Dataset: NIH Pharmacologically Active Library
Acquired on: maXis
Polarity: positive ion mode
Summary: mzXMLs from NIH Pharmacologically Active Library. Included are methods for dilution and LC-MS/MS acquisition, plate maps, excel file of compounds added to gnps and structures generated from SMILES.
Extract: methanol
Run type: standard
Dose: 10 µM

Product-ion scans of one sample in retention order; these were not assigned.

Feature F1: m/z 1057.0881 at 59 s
m/z: 136.074 137.079 157.006 161.022 174.050 810.214 916.601 943.998 944.120 945.003
Abundance: 36.5 34.8 23.6 21.9 22.5 23.0 26.4 100.0 36.0 23.0

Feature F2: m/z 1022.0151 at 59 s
m/z: 526.501 687.775 761.784 761.833 858.806 882.598 944.005 944.077 944.998 946.003
Abundance: 33.9 29.0 41.1 39.5 21.0 24.2 100.0 22.6 60.5 25.0

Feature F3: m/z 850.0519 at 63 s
m/z: 66.931 155.972 227.932 381.903 450.852 523.973 579.071 613.621 807.993 808.001
Abundance: 54.5 39.1 46.4 35.4 46.4 33.6 43.6 40.9 77.3 100.0

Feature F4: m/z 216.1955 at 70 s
m/z: 74.955 114.093 136.073 137.046 137.146 140.908 166.025 166.069 186.013 186.929
Abundance: 8.6 38.3 100.0 9.4 6.2 32.0 28.9 31.2 29.7 29.7

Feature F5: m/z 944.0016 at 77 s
m/z: 542.778 558.716 658.972 678.791 683.164 691.393 724.699 807.057 903.016 943.988
Abundance: 18.5 15.7 19.7 17.4 20.2 20.2 15.7 23.0 18.0 100.0

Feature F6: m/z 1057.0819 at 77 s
m/z: 136.074 137.074 203.065 582.449 642.658 737.302 943.986 944.958 945.006 1039.957
Abundance: 53.7 22.0 18.8 18.8 19.7 18.3 100.0 24.8 26.1 19.3

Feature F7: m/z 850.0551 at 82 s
m/z: 324.929 428.814 451.956 559.352 675.931 675.980 716.780 807.995 808.990 810.005
Abundance: 30.4 29.7 23.2 40.6 30.4 34.1 29.7 100.0 26.8 23.9

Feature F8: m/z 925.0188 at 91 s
m/z: 321.926 433.940 453.945 563.961 565.959 677.975 678.988 789.990 922.009 923.017
Abundance: 3.6 3.8 3.6 4.1 7.7 14.2 3.6 11.8 100.0 27.3

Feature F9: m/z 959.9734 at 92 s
m/z: 421.230 424.189 489.488 579.747 657.297 658.793 709.083 732.698 741.148 957.998
Abundance: 22.8 15.8 26.3 17.0 100.0 19.3 15.8 15.8 21.1 17.0

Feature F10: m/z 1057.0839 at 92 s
m/z: 73.026 107.969 136.070 412.481 533.052 661.821 677.934 943.991 944.255 955.985
Abundance: 17.4 14.9 100.0 20.8 14.5 24.7 18.3 83.0 28.9 17.4

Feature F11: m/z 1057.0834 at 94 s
m/z: 120.128 133.978 136.070 315.886 789.991 821.647 831.616 943.973 945.000 946.011
Abundance: 21.2 26.4 100.0 19.7 17.3 21.2 16.8 65.9 34.6 16.3

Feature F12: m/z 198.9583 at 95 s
m/z: 134.944 134.980 138.952 150.911 156.958 174.975
Abundance: 42.3 30.9 48.5 32.0 38.1 100.0

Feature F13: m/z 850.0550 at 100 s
m/z: 220.960 488.762 515.963 543.980 564.964 676.008 676.982 807.996 808.010 812.556
Abundance: 29.1 30.8 29.1 26.5 30.8 28.2 27.3 47.0 100.0 29.9

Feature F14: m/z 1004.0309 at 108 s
m/z: 133.978 582.741 598.763 624.725 667.152 712.729 742.558 943.992 945.011 1004.041
Abundance: 66.1 50.8 62.7 59.3 52.5 100.0 50.8 78.0 55.9 67.8

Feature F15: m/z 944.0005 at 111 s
m/z: 424.378 498.514 561.882 660.680 706.781 720.718 736.691 764.022 869.908 943.987
Abundance: 18.5 15.6 17.2 15.1 17.2 19.3 19.3 18.5 17.7 100.0

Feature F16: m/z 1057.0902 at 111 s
m/z: 94.900 98.043 136.071 137.070 508.975 619.801 854.596 943.992 944.232 944.578
Abundance: 19.8 26.0 54.2 38.2 16.5 24.5 17.5 100.0 17.5 23.6

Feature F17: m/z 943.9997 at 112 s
m/z: 135.003 222.932 481.908 665.087 869.380 881.133 885.025 902.136 924.010 944.001
Abundance: 37.0 28.7 38.0 37.0 26.9 32.4 33.3 29.6 34.3 100.0

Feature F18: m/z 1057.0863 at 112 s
m/z: 136.073 296.993 657.936 706.696 750.177 847.442 855.352 874.246 944.003 945.059
Abundance: 39.3 22.0 18.5 21.4 22.0 19.7 20.2 20.2 100.0 26.0

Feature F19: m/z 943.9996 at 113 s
m/z: 107.967 133.978 640.832 656.746 658.722 677.981 733.744 840.831 851.775 943.990
Abundance: 20.7 16.8 17.4 20.1 20.1 15.2 18.5 15.8 17.9 100.0

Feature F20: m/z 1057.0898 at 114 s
m/z: 136.072 137.076 437.180 445.879 768.997 804.977 943.994 944.089 945.018 947.009
Abundance: 67.8 45.2 34.8 28.7 30.4 31.3 100.0 33.0 46.9 27.8

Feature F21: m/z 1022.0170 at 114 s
m/z: 64.078 119.960 236.016 595.845 683.705 739.308 747.943 845.252 943.981 944.974
Abundance: 42.0 31.3 34.4 25.2 29.8 25.2 27.5 32.1 100.0 48.9

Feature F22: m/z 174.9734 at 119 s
m/z: 91.052 118.060 138.952 139.944 156.964
Abundance: 40.2 37.4 43.9 34.6 100.0

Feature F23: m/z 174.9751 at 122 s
m/z: 116.929 116.972 122.954 138.954 156.960 174.978
Abundance: 28.1 30.7 19.6 28.8 100.0 22.2

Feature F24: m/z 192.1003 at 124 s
m/z: 98.964 114.090 122.960 134.948
Abundance: 27.5 100.0 42.8 40.8

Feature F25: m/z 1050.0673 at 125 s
m/z: 115.087 129.048 132.112 677.690 816.884 835.632 837.918 876.547 924.341 1047.932
Abundance: 56.1 100.0 37.4 35.2 26.4 30.8 35.2 34.1 58.3 30.8

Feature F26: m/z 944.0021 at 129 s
m/z: 320.901 507.493 538.733 557.808 588.767 652.676 659.677 706.668 760.690 943.989
Abundance: 23.3 30.8 19.2 18.6 19.2 19.8 36.6 19.8 21.5 100.0

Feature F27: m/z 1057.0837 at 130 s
m/z: 121.839 136.039 136.075 540.485 621.704 667.635 943.984 945.001 1021.936 1022.955
Abundance: 17.3 28.3 46.1 25.1 31.9 18.3 100.0 16.2 16.2 16.2

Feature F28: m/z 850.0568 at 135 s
m/z: 181.193 283.096 346.934 579.732 635.969 644.637 676.003 808.006 809.008 810.004
Abundance: 41.0 41.0 31.0 43.0 30.0 39.0 30.0 100.0 35.0 30.0

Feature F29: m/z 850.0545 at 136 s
m/z: 133.983 171.134 175.988 218.082 245.937 256.967 328.948 457.703 501.049 808.003
Abundance: 39.2 54.6 45.4 40.2 44.3 46.4 45.4 60.8 52.6 100.0

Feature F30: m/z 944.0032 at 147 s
m/z: 294.153 396.807 442.472 500.759 514.724 585.762 678.934 818.779 879.791 943.997
Abundance: 17.9 17.4 16.3 15.2 15.2 20.1 14.1 15.2 14.1 100.0

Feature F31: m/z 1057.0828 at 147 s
m/z: 77.109 136.070 137.074 490.743 582.789 729.189 754.696 889.036 944.002 944.981
Abundance: 27.8 100.0 23.7 27.2 24.9 22.5 21.9 24.3 99.4 38.5

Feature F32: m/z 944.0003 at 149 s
m/z: 132.982 603.403 619.789 697.102 718.633 824.987 902.009 902.977 914.816 944.012
Abundance: 23.0 18.8 29.1 25.5 19.4 18.8 29.1 15.8 20.6 100.0

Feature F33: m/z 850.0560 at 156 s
m/z: 562.839 563.964 565.274 584.789 684.427 693.990 798.045 808.001 809.015 809.994
Abundance: 44.9 33.7 25.5 37.7 36.7 25.5 30.6 100.0 43.9 39.8

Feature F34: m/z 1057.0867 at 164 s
m/z: 136.070 302.094 359.253 795.510 833.314 840.743 941.826 943.994 945.006 946.021
Abundance: 100.0 28.5 26.6 24.0 24.0 24.0 28.5 100.0 32.3 28.5

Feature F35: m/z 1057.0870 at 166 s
m/z: 136.074 339.236 519.531 641.194 755.812 851.530 943.987 944.975 945.007 945.936
Abundance: 54.9 16.2 25.2 23.7 14.3 19.9 100.0 35.3 35.0 16.5

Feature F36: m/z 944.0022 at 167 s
m/z: 247.281 259.061 371.411 451.515 498.583 569.698 661.073 696.682 726.568 818.039
Abundance: 100.0 72.5 74.5 76.5 70.6 58.8 60.8 72.5 60.8 82.4

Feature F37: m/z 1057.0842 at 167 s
m/z: 136.073 136.092 294.156 606.419 680.813 835.385 890.949 943.863 943.996 945.006
Abundance: 100.0 27.5 33.5 25.5 31.5 29.5 35.6 28.9 87.9 38.9

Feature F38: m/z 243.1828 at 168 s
m/z: 99.042 102.090 120.108 123.116 126.056 128.111 145.048 195.877 202.108 236.852
Abundance: 21.8 100.0 13.5 22.9 12.7 13.5 98.9 13.5 21.3 11.1

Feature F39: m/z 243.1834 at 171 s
m/z: 93.070 99.926 102.090 116.950 123.116 124.118 128.106 129.107 130.161 197.922
Abundance: 5.5 4.8 100.0 5.6 43.3 8.7 16.7 6.1 5.7 6.0

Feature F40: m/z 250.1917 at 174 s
m/z: 116.106 123.114 145.048 161.059 162.077 162.097 162.914 166.880 202.103 233.060
Abundance: 100.0 27.3 32.3 24.5 25.5 27.3 27.7 26.4 88.6 33.2

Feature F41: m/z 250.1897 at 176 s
m/z: 101.020 102.092 139.043 154.069 164.028 178.017 208.996 233.055 234.082 234.947
Abundance: 68.4 98.7 85.5 78.9 73.7 69.7 68.4 100.0 69.7 88.2

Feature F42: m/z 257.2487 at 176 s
m/z: 99.041 102.092 103.091 145.049 169.104 170.102 183.939 184.096 202.106 252.947
Abundance: 53.1 55.8 40.1 100.0 33.3 33.3 38.8 33.3 81.6 38.8

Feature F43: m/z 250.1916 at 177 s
m/z: 102.090 111.865 116.105 123.115 141.164 165.024 177.024 203.221 220.780 233.061
Abundance: 49.2 19.9 100.0 25.2 18.8 20.3 32.0 27.4 22.2 53.8

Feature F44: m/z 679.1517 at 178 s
m/z: 136.076 301.925 345.993 351.067 352.076 353.059 436.922 440.854 458.559 612.321
Abundance: 50.0 44.6 50.0 100.0 47.8 46.7 54.3 51.1 58.7 56.5

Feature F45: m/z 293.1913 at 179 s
m/z: 101.024 102.092 103.095 123.118 127.050 145.050 184.025 202.107 261.074 271.175
Abundance: 36.5 64.3 36.9 24.6 18.2 100.0 18.7 96.8 18.2 18.7

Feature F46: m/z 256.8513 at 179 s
m/z: 102.090 123.116 128.105 145.049 146.046 168.871 181.923 184.096 202.105 203.105
Abundance: 100.0 65.7 24.1 55.6 23.6 23.1 27.8 23.1 75.0 25.0

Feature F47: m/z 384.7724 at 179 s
m/z: 102.090 103.097 166.159 193.140 202.104 202.136 203.105 284.177 309.004 347.839
Abundance: 100.0 32.6 31.2 39.6 34.0 29.9 31.2 29.2 32.6 38.9

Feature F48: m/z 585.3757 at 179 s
m/z: 102.090 123.115 202.103 257.973 284.181 404.220 446.892 462.883 469.341 492.805
Abundance: 100.0 26.4 19.8 18.7 39.0 19.2 28.0 19.8 20.3 21.4

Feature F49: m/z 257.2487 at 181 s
m/z: 102.088 123.115 126.056 145.048 146.115 159.027 180.924 182.097 199.124 202.105
Abundance: 100.0 53.5 44.7 93.0 47.4 44.7 53.5 42.1 42.1 73.7

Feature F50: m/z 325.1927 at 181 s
m/z: 157.055 160.074 172.072 173.079 184.075 186.088 200.098 234.090 307.181 325.190
Abundance: 27.8 71.2 69.3 38.6 35.1 30.7 29.1 28.8 58.4 100.0

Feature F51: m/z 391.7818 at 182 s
m/z: 97.990 98.926 102.089 116.106 117.108 123.115 149.021 202.105 285.177 316.215
Abundance: 40.0 37.7 100.0 60.8 60.8 75.4 80.0 78.5 53.9 86.1

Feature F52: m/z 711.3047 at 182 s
m/z: 254.942 280.190 369.096 371.095 372.110 385.099 387.108 388.126 389.112 407.122
Abundance: 20.3 23.2 33.3 27.0 21.9 26.2 100.0 27.9 23.2 58.6

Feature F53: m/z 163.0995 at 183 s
m/z: 117.057 118.062 128.049 130.063 145.053 146.059 158.059 159.065 160.075 161.079
Abundance: 66.7 11.6 9.7 22.6 23.0 39.3 18.2 16.6 100.0 7.1

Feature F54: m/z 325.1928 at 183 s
m/z: 134.092 160.074 170.058 172.075 173.079 184.074 186.090 198.094 307.175 325.189
Abundance: 35.9 74.5 27.5 31.4 28.9 44.5 59.6 31.4 55.5 100.0

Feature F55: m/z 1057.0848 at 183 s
m/z: 136.074 137.079 172.034 322.032 709.205 746.740 782.785 943.996 944.995 949.012
Abundance: 92.0 39.0 43.0 63.0 47.0 39.0 36.0 100.0 78.0 38.0

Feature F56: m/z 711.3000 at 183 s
m/z: 73.080 307.181 369.098 372.096 387.108 389.112 405.125 406.127 407.114 408.122
Abundance: 18.8 25.3 23.4 19.5 80.9 46.8 100.0 34.1 18.8 18.8

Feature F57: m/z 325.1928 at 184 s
m/z: 160.074 172.075 173.079 184.073 186.089 198.090 251.115 264.136 307.179 308.180
Abundance: 94.1 59.3 27.8 85.8 35.3 54.4 22.4 27.2 100.0 30.2

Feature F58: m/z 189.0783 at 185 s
m/z: 92.052 117.056 118.060 123.958 130.067 146.056 147.065 160.072 172.070 174.054
Abundance: 22.0 53.0 43.5 23.0 40.5 59.0 23.5 60.5 22.5 100.0

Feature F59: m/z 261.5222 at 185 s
m/z: 102.088 116.106 120.055 128.105 143.088 145.046 163.102 178.928 202.106 244.939
Abundance: 94.7 46.8 51.1 46.8 51.1 89.4 46.8 55.3 100.0 47.9

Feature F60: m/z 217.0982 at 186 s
m/z: 101.898 115.073 117.055 119.063 121.065 129.057 145.052 145.083 153.943 160.072
Abundance: 42.0 42.0 62.6 38.2 36.6 36.6 91.6 43.5 45.8 100.0

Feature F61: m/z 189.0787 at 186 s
m/z: 117.057 118.067 118.939 130.065 130.979 132.043 145.049 146.059 160.070 174.053
Abundance: 100.0 48.1 32.1 46.0 31.5 34.8 35.8 66.3 57.2 90.9

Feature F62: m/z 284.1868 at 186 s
m/z: 95.078 99.046 102.091 103.053 110.097 123.116 127.066 145.048 202.106 228.123
Abundance: 23.2 35.8 28.5 21.5 23.2 37.4 21.5 57.7 100.0 21.1

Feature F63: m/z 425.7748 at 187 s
m/z: 95.084 110.092 129.902 143.093 146.031 162.076 181.888 184.132 202.105 203.105
Abundance: 27.6 27.0 27.0 33.5 27.0 33.0 31.3 100.0 96.8 29.7

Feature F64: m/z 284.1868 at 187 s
m/z: 101.018 102.026 118.998 123.117 124.119 142.943 143.093 145.049 183.095 202.113
Abundance: 39.3 23.4 23.9 27.9 22.4 21.9 28.4 100.0 22.4 45.3

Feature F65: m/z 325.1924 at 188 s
m/z: 160.072 172.076 184.076 186.089 188.076 198.090 202.101 307.181 309.192 325.188
Abundance: 100.0 84.8 75.1 61.3 49.3 53.5 66.4 71.9 51.2 81.1

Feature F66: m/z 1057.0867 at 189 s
m/z: 45.068 46.002 136.072 139.088 710.547 766.702 860.095 913.560 943.997 944.983
Abundance: 42.3 46.1 77.9 45.2 49.0 37.5 39.4 44.2 100.0 65.4

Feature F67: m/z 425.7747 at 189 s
m/z: 123.114 127.066 184.139 202.104 228.123 285.694 297.697 324.214 367.170 384.728
Abundance: 100.0 46.9 49.6 84.1 43.4 54.0 43.4 50.4 46.0 46.0

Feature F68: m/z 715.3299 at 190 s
m/z: 327.207 340.726 360.088 389.121 390.120 391.125 407.140 408.142 409.136 410.145
Abundance: 20.5 17.0 19.0 65.4 17.0 40.6 100.0 28.0 32.9 27.1

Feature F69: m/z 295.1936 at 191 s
m/z: 101.022 103.095 115.034 123.117 143.093 145.048 202.102 216.122 229.120 284.178
Abundance: 100.0 54.0 35.3 84.7 65.3 58.6 82.7 81.3 56.0 37.3

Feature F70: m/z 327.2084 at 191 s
m/z: 116.104 160.074 172.074 184.072 186.091 198.095 253.133 309.195 310.195 327.205
Abundance: 31.7 35.0 37.5 26.1 27.0 16.9 20.1 53.3 19.9 100.0

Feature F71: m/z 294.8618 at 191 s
m/z: 102.092 115.045 123.117 126.038 145.048 159.070 202.106 203.111 216.121 228.124
Abundance: 77.8 36.7 56.3 31.0 32.3 32.9 100.0 57.0 32.9 43.7

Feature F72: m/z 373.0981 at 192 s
m/z: 111.152 112.110 145.049 188.973 227.939 229.940 242.971 244.959 245.949 284.182
Abundance: 18.3 25.1 19.2 15.3 47.2 34.0 46.4 100.0 20.0 17.0

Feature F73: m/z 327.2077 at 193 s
m/z: 46.999 110.097 148.869 159.068 184.075 202.104 253.133 309.193 325.194 327.203
Abundance: 32.5 48.1 38.1 36.3 38.1 35.0 42.5 74.4 32.5 100.0

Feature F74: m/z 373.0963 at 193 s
m/z: 98.094 107.051 229.941 242.965 243.971 244.960 245.042 247.118 251.907 371.089
Abundance: 22.3 18.3 62.9 52.0 23.1 100.0 19.2 18.8 22.7 24.5

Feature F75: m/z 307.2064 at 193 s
m/z: 93.074 99.043 101.020 116.104 123.116 142.121 145.048 159.062 202.106 216.119
Abundance: 17.2 53.5 16.6 79.7 74.0 33.5 61.3 24.2 100.0 63.1

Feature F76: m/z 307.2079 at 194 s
m/z: 99.041 102.091 116.106 123.116 124.120 142.124 145.048 159.064 202.108 216.119
Abundance: 12.9 20.9 100.0 92.5 17.3 21.3 75.9 40.6 63.8 55.5

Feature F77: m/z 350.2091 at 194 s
m/z: 102.095 110.097 115.068 123.113 124.113 143.092 145.048 202.104 204.110 216.120
Abundance: 60.6 45.3 42.3 83.2 43.1 100.0 64.9 78.8 42.3 97.1

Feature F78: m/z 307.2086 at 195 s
m/z: 99.043 116.105 123.114 142.121 145.049 159.064 202.105 216.117 228.115 246.137
Abundance: 36.7 100.0 35.7 31.1 60.2 19.6 57.3 38.5 29.0 22.4

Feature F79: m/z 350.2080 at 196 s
m/z: 95.084 138.956 143.090 145.049 145.066 159.068 159.100 202.104 202.150 346.886
Abundance: 44.1 47.3 65.6 82.8 69.9 48.4 47.3 100.0 44.1 54.8

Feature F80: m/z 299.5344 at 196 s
m/z: 95.084 102.090 110.091 116.106 120.082 123.113 142.883 145.047 202.104 246.121
Abundance: 44.5 53.8 33.5 79.8 33.0 78.6 46.8 90.2 100.0 46.2

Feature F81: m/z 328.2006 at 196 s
m/z: 89.027 123.115 143.074 143.093 145.048 159.066 179.024 184.133 202.104 286.192
Abundance: 24.6 37.7 25.1 43.2 26.8 26.8 25.7 27.9 100.0 26.2

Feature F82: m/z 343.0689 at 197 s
m/z: 123.112 149.024 174.003 202.110 227.941 229.928 242.963 244.961 251.856 303.034
Abundance: 47.0 56.0 60.0 52.0 50.0 51.0 86.0 100.0 52.0 76.0

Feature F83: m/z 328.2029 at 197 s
m/z: 99.043 103.054 123.117 136.116 145.048 154.047 202.105 213.047 249.081 250.046
Abundance: 57.8 51.1 100.0 58.9 52.2 68.9 80.0 54.4 91.1 57.8

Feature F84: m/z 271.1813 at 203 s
m/z: 134.955 145.044 182.091 184.112 185.118 196.110 197.108 198.126 215.222 254.142
Abundance: 37.3 36.6 38.7 45.8 96.5 43.7 38.7 100.0 38.0 42.3

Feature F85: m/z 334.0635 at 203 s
m/z: 64.927 99.045 102.090 123.116 143.093 153.013 199.974 202.105 245.141 325.254
Abundance: 66.3 56.6 67.5 63.9 100.0 59.0 68.7 91.6 60.3 62.6

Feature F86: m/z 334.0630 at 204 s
m/z: 115.041 123.115 124.121 129.053 130.984 143.088 145.049 202.109 216.119 228.145
Abundance: 32.5 50.0 35.6 31.2 28.8 31.9 100.0 54.4 71.9 36.9

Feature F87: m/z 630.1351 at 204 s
m/z: 219.019 238.066 303.049 324.022 325.027 331.100 332.103 377.013 419.027 432.046
Abundance: 20.2 14.5 37.2 30.7 43.4 100.0 36.4 27.9 14.2 16.8

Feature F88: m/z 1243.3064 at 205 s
m/z: 325.046 331.096 426.146 488.009 629.050 630.041 630.634 633.142 634.144 634.800
Abundance: 24.3 19.3 12.7 8.7 19.3 18.9 8.5 100.0 51.4 9.5

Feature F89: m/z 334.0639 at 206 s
m/z: 101.026 126.059 143.089 145.046 159.062 202.113 216.123 227.140 243.906 303.038
Abundance: 43.8 48.2 41.2 73.7 36.0 100.0 79.0 91.2 39.5 46.5

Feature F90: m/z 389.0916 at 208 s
m/z: 149.026 184.941 199.945 202.107 227.938 229.939 242.964 243.966 244.961 245.964
Abundance: 11.0 9.2 9.3 10.1 21.5 34.2 81.2 9.5 100.0 11.1

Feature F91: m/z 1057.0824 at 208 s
m/z: 136.074 136.111 308.008 632.180 744.756 751.791 868.146 943.969 944.001 944.991
Abundance: 78.3 36.5 36.5 37.4 38.3 33.9 35.6 80.9 100.0 33.9

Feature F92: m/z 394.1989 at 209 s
m/z: 95.959 119.059 132.847 159.093 162.079 187.084 188.089 189.098 221.108 274.159
Abundance: 12.9 20.8 13.6 14.6 15.9 100.0 30.9 15.7 14.1 12.6

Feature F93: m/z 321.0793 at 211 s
m/z: 145.047 151.102 167.071 168.073 195.094 247.990 274.020 275.016 276.019 277.022
Abundance: 17.4 20.9 76.4 17.7 18.6 21.5 60.8 22.1 100.0 35.1

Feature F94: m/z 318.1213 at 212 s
m/z: 143.097 167.072 180.949 226.078 261.724 274.020 275.028 276.014 288.081 300.109
Abundance: 24.1 65.0 18.2 17.1 18.9 94.4 30.8 100.0 18.5 17.8

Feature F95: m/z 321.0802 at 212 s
m/z: 90.881 118.073 134.971 139.055 148.090 167.071 244.998 246.984 274.017 276.019
Abundance: 16.7 18.4 16.7 18.1 21.4 37.1 22.1 16.7 44.1 100.0

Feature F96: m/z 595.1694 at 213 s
m/z: 107.967 287.054 287.088 288.065 298.886 355.196 359.155 377.176 378.857 457.771
Abundance: 37.2 100.0 38.8 46.3 28.9 33.1 38.8 29.8 33.9 32.2

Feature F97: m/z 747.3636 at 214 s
m/z: 107.969 338.166 355.197 379.848 388.795 393.147 396.169 533.773 562.844 589.999
Abundance: 29.1 24.0 67.7 25.3 24.7 100.0 26.0 25.3 34.8 27.9

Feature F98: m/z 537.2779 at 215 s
m/z: 94.006 109.024 295.150 308.148 327.833 337.191 352.853 355.200 356.201 528.471
Abundance: 22.2 20.1 19.7 21.3 23.0 27.2 25.1 100.0 54.8 20.1

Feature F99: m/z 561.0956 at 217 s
m/z: 247.165 329.021 330.025 331.015 332.017 339.021 340.028 341.018 342.014 343.012
Abundance: 16.0 42.9 34.2 100.0 30.1 28.5 16.0 33.2 36.4 17.9

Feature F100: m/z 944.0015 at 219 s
m/z: 318.200 469.824 479.394 488.752 624.805 641.436 729.087 879.041 913.650 944.011
Abundance: 33.1 25.2 32.4 25.9 24.5 29.5 24.5 35.3 25.2 100.0
